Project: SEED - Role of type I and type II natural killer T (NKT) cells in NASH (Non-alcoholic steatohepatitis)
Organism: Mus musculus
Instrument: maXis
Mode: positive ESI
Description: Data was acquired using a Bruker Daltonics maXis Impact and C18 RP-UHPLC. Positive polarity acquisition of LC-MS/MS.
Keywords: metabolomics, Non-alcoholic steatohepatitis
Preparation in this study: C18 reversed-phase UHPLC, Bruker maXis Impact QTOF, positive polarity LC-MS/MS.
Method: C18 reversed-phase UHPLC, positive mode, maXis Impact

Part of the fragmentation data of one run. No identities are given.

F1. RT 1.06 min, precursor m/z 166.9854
152.954;5.96|143.982;8.71|142.984;10.44|135.976;6.60|134.943;8.52|116.967;5.89|102.971;18.13|97.004;6.92|84.961;100.00

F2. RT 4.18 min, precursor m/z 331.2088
331.211;100.00|329.191;10.51|299.901;2.92

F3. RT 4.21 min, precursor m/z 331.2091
331.209;100.00|329.194;20.00|290.902;2.68

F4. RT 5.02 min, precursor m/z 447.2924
447.294;100.00|445.277;29.66|389.845;3.67|360.882;3.37

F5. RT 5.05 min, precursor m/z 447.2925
447.292;100.00|445.275;64.70|445.173;5.06|368.890;6.34|308.903;6.98

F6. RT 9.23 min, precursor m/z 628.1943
429.089;8.34|371.101;28.25|360.026;10.53|359.029;24.93|357.067;13.34|356.069;34.38|355.070;100.00|301.063;8.50|300.063;14.14|299.061;41.11|297.081;8.18|286.008;11.57|285.009;32.47|281.053;12.27|225.045;23.08|224.063;12.72|223.062;56.74|167.054;14.59

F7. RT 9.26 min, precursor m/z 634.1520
634.153;100.00|631.410;7.31|362.031;7.01|361.025;8.30|359.069;8.68|358.065;12.19|357.067;23.76|356.069;9.75|301.058;11.81|300.063;6.78|299.060;10.82|287.006;12.49|228.041;6.85|226.043;6.47|225.059;10.66|224.066;11.35|223.063;14.09|184.888;6.62

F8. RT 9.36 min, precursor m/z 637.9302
636.154;21.07|635.154;37.06|617.406;25.12|87.046;100.00

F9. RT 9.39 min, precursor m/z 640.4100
640.409;100.00|617.916;5.04|617.408;9.70|87.046;13.18

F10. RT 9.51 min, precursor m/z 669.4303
669.430;100.00|646.433;5.29|87.047;14.58

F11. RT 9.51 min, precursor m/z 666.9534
646.924;52.44|646.431;51.12|87.046;100.00

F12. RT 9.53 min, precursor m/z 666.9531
203.126;21.68|158.963;24.12|87.046;100.00

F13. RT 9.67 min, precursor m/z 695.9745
675.945;26.15|675.442;36.43|203.124;39.06|117.090;25.83|87.045;100.00

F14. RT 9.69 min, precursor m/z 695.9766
675.949;24.10|675.454;19.69|203.129;22.38|87.046;100.00

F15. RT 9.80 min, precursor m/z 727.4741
727.474;100.00|725.839;4.75|450.825;5.88|320.865;4.30|203.125;5.71|200.121;5.65|87.045;31.23

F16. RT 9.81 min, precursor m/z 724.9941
704.971;30.66|704.466;37.99|233.174;37.62|203.127;49.12|87.045;100.00

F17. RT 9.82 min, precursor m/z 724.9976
704.978;23.16|704.475;33.33|261.168;26.20|203.125;22.29|117.090;23.16|87.045;100.00|81.033;17.32

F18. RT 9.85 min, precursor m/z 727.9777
727.976;100.00|704.970;5.38|704.470;5.30|255.155;3.56|203.126;5.21|87.045;21.96

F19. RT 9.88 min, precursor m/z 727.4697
727.474;100.00|725.833;4.78|203.129;4.78|200.122;3.86|87.046;18.08

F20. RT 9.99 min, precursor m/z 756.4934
756.495;100.00|734.497;2.40|733.999;3.43|733.491;3.94|533.326;2.75|417.239;2.25|261.170;2.28|203.128;4.71|200.121;7.43|87.045;18.97

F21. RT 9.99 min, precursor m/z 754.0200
734.002;17.02|733.502;16.60|261.168;38.18|258.164;16.60|203.127;38.38|87.045;100.00

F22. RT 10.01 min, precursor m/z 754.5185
754.509;10.73|733.989;11.26|733.481;14.97|399.231;12.72|341.181;10.20|203.129;19.87|200.122;12.98|145.084;10.86|87.046;100.00

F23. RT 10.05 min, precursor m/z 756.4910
756.494;100.00|229.140;3.49|203.127;4.30|200.120;5.19|87.045;22.47

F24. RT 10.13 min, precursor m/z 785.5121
785.519;100.00|763.022;3.69|229.139;4.35|203.126;11.98|87.045;19.98

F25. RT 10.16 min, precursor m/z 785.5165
785.515;100.00|762.506;4.76|203.129;6.49|87.046;18.71

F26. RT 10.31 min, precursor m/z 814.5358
814.536;100.00|812.068;4.51|791.521;2.64|515.324;2.32|341.189;2.79|319.209;2.67|261.171;2.67|258.162;2.41|229.143;2.29|203.127;6.54|200.118;3.03|87.046;22.75|81.033;2.58

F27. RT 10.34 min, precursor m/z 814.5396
814.536;100.00|812.553;2.15|707.463;2.53|359.201;2.46|203.129;4.10|175.128;1.95|87.045;18.87

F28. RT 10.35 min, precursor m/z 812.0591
812.071;21.73|591.383;19.20|533.325;21.31|203.126;39.23|200.123;21.31|117.090;20.89|87.046;100.00

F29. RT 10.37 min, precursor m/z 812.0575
812.052;20.64|792.042;18.68|261.168;26.78|203.128;55.76|200.122;21.37|175.136;18.92|157.121;20.64|87.045;100.00

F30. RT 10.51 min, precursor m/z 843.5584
843.557;100.00|841.583;4.51|841.078;3.68|229.143;6.25|203.127;7.29|200.123;5.80|87.045;10.03

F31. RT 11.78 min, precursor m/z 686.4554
686.453;100.00|671.118;5.30|417.248;4.60|255.162;4.06|226.950;14.87|158.963;6.52|87.045;12.89

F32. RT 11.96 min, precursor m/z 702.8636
699.967;3.18|430.917;4.81|362.929;5.09|294.936;5.88|226.951;100.00|162.995;3.78|158.964;21.94|90.978;7.55

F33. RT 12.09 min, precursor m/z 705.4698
705.467;86.97|362.927;13.31|362.816;5.25|298.975;10.85|226.951;100.00|216.922;9.96|200.120;5.32|162.997;6.41|158.964;28.71|117.093;5.73|90.978;15.08|87.045;15.83
